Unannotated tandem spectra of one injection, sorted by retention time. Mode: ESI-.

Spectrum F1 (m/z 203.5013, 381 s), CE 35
124.048/6
123.045/100
80.965/4
79.957/17

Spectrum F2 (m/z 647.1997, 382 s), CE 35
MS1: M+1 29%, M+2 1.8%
188.010/7
187.006/100
107.050/8

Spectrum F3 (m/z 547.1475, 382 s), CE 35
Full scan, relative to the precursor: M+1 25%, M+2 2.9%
188.010/7
187.006/100
107.050/11

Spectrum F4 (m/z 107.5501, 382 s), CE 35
85.391/81
83.355/90
83.194/87
82.842/81
82.585/88
76.923/79
61.688/98
59.118/100
58.275/97
56.154/87

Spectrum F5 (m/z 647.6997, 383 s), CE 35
188.010/7
187.006/100
107.050/8

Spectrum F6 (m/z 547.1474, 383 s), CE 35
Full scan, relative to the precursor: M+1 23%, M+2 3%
427.197/6
188.010/7
187.006/100
107.050/12
79.957/4

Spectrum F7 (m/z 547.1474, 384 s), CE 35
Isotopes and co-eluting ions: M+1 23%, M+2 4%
427.196/7
188.010/8
187.007/100
107.050/10

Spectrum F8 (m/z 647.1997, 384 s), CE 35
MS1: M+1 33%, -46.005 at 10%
188.010/10
187.006/100
107.050/8

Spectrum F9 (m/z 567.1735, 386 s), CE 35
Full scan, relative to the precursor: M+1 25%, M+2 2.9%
188.010/6
187.006/100
107.050/7

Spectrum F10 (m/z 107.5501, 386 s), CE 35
103.512/98
92.954/84
73.486/94
71.912/100
69.733/75
56.538/88
50.213/82

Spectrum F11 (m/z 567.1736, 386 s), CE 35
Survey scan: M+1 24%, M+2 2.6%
188.010/7
187.006/100
107.050/6

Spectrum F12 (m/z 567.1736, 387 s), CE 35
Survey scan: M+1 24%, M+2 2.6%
189.002/16
188.010/38
187.006/100
107.050/11
79.957/4

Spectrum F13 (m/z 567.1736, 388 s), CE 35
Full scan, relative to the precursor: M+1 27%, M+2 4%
188.010/6
187.006/100
107.050/6

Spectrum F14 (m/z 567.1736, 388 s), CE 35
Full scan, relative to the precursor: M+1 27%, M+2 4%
189.002/17
188.010/37
187.007/100
107.050/9

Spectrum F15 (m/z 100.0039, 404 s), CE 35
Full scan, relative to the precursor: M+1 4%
100.004/100
69.041/37
62.468/37
54.399/39
51.202/41
49.787/40
41.999/56

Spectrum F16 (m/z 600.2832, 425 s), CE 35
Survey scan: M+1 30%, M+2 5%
600.283/100
96.960/66

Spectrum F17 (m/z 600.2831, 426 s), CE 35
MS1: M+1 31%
600.283/100
96.960/66

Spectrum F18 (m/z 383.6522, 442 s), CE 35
96.960/100

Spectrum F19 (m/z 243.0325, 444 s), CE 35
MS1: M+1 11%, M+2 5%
165.092/5
165.082/7
165.055/6
164.079/100
163.076/60
149.056/28
148.053/19
81.953/18
80.965/7
79.957/51

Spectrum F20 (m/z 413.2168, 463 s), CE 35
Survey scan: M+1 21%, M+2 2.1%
413.220/70
113.024/91
112.016/7
99.008/12
89.024/7
87.009/17
85.029/63
75.009/100
71.014/37
59.014/17

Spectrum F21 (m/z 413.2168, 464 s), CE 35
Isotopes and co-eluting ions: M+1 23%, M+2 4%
413.221/67
113.024/90
112.016/9
99.008/10
87.009/17
85.029/57
75.009/100
72.993/7
71.014/40
59.014/20

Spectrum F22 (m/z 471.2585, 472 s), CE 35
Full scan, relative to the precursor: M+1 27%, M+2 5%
471.263/66
295.227/50
295.192/30
251.201/16
113.024/100
99.008/17
85.029/53
75.009/68
71.014/32
59.014/26

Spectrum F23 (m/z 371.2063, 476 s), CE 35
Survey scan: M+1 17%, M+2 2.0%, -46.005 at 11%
371.210/100
195.139/34
113.024/79
99.009/15
95.014/19
85.029/89
75.009/94
71.014/15
59.014/30
57.034/12

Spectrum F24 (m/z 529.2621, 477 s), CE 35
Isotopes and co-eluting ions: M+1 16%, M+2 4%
529.265/12
449.309/28
448.306/100
96.960/7
74.025/5

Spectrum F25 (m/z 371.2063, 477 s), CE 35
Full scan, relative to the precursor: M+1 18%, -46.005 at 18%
371.210/100
195.138/18
113.024/60
99.009/10
95.014/13
85.029/79
75.009/97
71.014/14
59.014/17
57.034/11

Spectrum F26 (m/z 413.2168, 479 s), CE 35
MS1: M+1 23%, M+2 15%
413.220/83
219.175/16
116.011/18
113.024/100
99.008/16
87.009/17
85.029/98
75.009/91
71.014/33
59.014/27

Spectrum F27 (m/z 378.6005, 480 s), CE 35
299.147/18
298.144/100
175.112/4
162.023/37
84.045/14

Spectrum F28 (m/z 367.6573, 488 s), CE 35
96.960/100

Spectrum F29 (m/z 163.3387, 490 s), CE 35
136.040/51
120.045/100
119.050/94
103.104/27
71.972/23
59.014/26

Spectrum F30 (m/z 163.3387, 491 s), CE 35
136.040/49
120.045/54
119.050/100
59.014/25

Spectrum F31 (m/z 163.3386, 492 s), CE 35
159.078/24
136.040/28
120.045/81
119.050/100
70.985/25

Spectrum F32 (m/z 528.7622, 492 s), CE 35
449.309/26
448.306/100
96.960/9
74.025/5

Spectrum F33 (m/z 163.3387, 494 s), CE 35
120.045/100
119.050/87
59.014/43

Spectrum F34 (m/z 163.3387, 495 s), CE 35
136.040/34
120.045/57
119.050/100
59.014/33

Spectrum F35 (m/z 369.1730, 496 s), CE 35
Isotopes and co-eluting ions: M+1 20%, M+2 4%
369.173/100
96.960/7

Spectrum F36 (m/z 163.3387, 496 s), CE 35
136.040/43
120.045/99
119.050/100

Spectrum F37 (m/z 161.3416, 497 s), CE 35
131.035/27
101.024/31
99.045/100
59.014/73
57.035/43

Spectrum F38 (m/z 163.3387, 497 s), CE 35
136.040/51
120.045/70
119.050/100
59.014/55

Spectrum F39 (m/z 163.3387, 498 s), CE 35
136.040/42
120.045/58
119.050/100
102.999/27
93.035/29

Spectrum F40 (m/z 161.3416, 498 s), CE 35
159.131/27
101.024/44
99.045/100
79.957/59
73.029/32
59.014/66
57.035/68

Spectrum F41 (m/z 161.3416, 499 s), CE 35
99.045/100
59.014/61
57.035/45

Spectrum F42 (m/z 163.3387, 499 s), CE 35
120.045/99
119.050/100
59.014/49

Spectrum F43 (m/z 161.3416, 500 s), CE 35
101.024/41
99.045/100
59.014/74
57.034/57

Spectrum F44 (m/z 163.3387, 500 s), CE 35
120.045/100
119.050/90
59.014/64

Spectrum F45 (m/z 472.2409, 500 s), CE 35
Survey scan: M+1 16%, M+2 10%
472.244/100
295.227/2
113.024/5
96.960/39
85.029/3

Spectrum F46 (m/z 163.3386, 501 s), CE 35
120.045/45
119.050/100

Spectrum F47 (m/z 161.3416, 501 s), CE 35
125.873/26
101.024/44
99.045/100
79.957/28
73.029/31
59.014/74
57.034/58

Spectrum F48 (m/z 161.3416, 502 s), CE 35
101.024/35
99.045/100
59.014/85
57.035/47

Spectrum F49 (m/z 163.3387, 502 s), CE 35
136.040/38
129.050/29
126.987/39
120.045/100
119.050/76
53.959/36

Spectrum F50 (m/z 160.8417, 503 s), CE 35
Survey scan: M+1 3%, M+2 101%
160.842/100
101.024/1
99.045/2
78.096/1
59.014/2
57.035/2

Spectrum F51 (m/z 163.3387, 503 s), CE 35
120.045/94
119.050/100

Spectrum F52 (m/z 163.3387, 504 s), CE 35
120.045/99
119.050/100

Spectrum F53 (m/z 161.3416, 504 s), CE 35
101.024/51
99.045/100
59.014/60
57.034/43

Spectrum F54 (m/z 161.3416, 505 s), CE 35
101.024/38
99.045/95
71.050/32
59.014/84
57.034/100

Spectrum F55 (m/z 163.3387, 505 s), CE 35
120.045/100
119.050/80

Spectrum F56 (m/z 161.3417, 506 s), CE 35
101.024/78
99.045/100
59.014/88
57.035/78

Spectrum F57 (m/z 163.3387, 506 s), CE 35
120.045/50
119.050/100

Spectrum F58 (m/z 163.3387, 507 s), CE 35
127.870/56
120.046/97
119.050/100
113.870/52

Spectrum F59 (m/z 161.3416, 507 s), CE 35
101.024/48
99.045/100
59.014/70
57.034/67

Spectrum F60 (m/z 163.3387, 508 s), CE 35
120.045/100
119.050/89

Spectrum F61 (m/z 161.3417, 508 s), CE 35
159.126/28
99.045/100
59.014/42
57.034/43

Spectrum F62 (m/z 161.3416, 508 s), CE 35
101.024/30
99.045/100
59.014/45
57.034/39

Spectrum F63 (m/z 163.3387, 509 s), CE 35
120.045/67
119.050/100
59.014/51

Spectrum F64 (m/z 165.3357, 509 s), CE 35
147.045/80
136.932/64
121.066/49
121.029/52
108.020/38
101.024/74
89.024/58
73.029/57
71.014/55
59.014/100

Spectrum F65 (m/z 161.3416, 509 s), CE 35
99.045/100
59.014/95
57.035/71

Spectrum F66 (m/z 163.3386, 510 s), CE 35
159.171/46
136.040/56
119.050/100

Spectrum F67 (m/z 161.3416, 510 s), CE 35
101.024/37
99.045/100
71.014/31
59.014/70
57.034/37

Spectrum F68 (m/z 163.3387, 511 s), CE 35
136.040/51
120.045/100
119.050/50

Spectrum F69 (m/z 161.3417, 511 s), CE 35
101.024/54
99.045/100
85.029/42
73.029/38
59.014/75
57.034/65

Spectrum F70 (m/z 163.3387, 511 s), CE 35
136.040/53
119.050/100

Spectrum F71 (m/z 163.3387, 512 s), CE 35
120.045/100
119.050/76

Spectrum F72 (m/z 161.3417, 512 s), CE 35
99.045/100
59.014/73
57.034/56

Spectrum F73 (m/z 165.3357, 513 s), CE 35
147.065/35
147.044/62
121.066/39
121.029/51
108.020/46
101.024/64
89.024/89
73.029/35
71.014/56
59.014/100

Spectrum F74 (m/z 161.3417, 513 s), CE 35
99.045/100
59.014/67
57.034/55

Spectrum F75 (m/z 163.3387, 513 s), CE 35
136.040/44
120.045/48
119.050/100
78.887/41

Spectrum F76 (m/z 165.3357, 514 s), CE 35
159.154/40
147.045/58
136.932/33
121.065/40
101.024/50
89.024/100
85.029/35
73.029/48
71.014/82
59.014/82

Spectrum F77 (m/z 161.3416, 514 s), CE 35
101.024/39
99.045/100
85.029/39
71.014/30
59.014/59
57.034/64

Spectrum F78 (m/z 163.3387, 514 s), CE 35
120.045/42
119.050/100
59.014/41

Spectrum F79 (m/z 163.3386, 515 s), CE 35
120.045/71
119.050/100

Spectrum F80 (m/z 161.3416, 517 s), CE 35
101.024/26
99.045/100
59.014/64
57.034/63

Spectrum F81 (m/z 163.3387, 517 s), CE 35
120.045/100
119.050/95

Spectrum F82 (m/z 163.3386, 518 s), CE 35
120.045/71
119.050/100

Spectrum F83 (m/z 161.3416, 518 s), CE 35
101.024/82
99.045/99
59.014/100
57.035/68

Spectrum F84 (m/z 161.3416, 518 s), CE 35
101.024/44
99.045/100
59.014/51
57.035/37

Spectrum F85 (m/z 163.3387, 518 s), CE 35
120.045/76
119.050/100

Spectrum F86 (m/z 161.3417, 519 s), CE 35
101.024/60
99.045/100
59.014/81
57.035/54

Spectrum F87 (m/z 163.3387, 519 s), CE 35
120.045/76
119.050/100

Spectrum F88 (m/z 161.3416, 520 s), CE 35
99.045/100
59.014/44
57.034/64

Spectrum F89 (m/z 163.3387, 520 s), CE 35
120.045/37
119.050/100
59.014/36

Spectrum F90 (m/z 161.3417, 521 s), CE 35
131.035/35
101.024/39
99.045/100
74.025/37
59.014/91
57.034/85

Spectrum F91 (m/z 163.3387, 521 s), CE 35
119.050/100

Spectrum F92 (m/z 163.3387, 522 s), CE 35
120.045/100
119.050/73
59.014/67

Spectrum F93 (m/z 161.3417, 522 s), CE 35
125.873/49
101.024/32
99.045/93
89.024/38
59.014/100
57.034/90

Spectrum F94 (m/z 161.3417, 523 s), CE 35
101.024/43
99.045/100
59.014/46
57.034/91

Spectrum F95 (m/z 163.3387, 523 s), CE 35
136.040/65
120.045/74
119.050/100

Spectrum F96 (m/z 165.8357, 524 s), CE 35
165.836/99
147.045/49
121.066/62
121.029/48
101.024/61
89.024/83
85.029/42
73.029/44
71.014/62
59.014/100

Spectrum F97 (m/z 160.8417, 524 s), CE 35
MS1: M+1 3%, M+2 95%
160.842/100
110.997/1
101.024/1
99.045/1
87.009/1
85.029/1
77.947/1
59.014/2
57.034/2

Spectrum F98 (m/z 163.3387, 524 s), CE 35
120.045/65
119.050/100

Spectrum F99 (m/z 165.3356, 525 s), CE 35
147.045/95
124.040/39
122.061/38
121.066/44
121.029/64
108.020/55
101.024/64
89.024/98
71.014/59
59.014/100

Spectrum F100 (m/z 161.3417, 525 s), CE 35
101.023/36
99.045/98
59.014/100
57.034/62

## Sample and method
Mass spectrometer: Thermo Orbitrap Exploris 480
Run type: pooled QC
Sample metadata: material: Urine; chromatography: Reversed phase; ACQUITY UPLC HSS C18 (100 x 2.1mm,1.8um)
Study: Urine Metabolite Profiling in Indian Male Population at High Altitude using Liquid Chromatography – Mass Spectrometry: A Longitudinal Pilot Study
